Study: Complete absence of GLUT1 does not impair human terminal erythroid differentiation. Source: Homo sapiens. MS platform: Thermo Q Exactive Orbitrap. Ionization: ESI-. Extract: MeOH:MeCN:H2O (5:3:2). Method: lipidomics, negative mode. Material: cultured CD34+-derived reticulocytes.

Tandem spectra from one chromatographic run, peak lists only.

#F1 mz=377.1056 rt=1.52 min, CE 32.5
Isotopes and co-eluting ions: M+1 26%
mz,intensity
100.932,23
115.920,62
116.928,49
129.890,23
231.175,100
243.765,21
266.054,21
283.839,19
359.095,66
363.437,22

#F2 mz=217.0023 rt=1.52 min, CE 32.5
mz,intensity
59.012,100
174.992,37
217.003,21

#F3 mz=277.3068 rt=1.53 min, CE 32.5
mz,intensity
59.012,100
205.159,23
233.191,22

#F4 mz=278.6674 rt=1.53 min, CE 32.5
mz,intensity
59.012,100
60.016,14
92.099,4
205.159,8
206.163,17
234.194,17

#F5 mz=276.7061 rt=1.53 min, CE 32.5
mz,intensity
59.012,100
95.004,24
210.031,29

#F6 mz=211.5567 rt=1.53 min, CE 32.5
mz,intensity
59.012,8
109.064,25
111.080,19
111.104,7
121.911,9
125.148,7
154.063,66
158.906,8
167.143,100
183.784,8

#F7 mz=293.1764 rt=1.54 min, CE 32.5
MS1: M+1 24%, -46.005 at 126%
mz,intensity
80.998,20
99.118,19
191.107,33
192.115,40
221.154,26
277.998,23
293.177,100

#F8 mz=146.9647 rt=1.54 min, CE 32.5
mz,intensity
61.987,100

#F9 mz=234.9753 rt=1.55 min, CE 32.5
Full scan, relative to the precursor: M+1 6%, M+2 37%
mz,intensity
59.012,100
207.951,6

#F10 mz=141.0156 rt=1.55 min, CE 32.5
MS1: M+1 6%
mz,intensity
59.012,100

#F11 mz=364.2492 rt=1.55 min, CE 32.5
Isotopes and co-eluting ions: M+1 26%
mz,intensity
59.012,100
59.091,17
145.843,22
146.080,27
191.873,23
270.733,20
285.101,22
364.249,83

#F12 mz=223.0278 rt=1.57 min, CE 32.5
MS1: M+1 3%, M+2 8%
mz,intensity
52.268,3
65.276,3
74.989,4
223.028,100
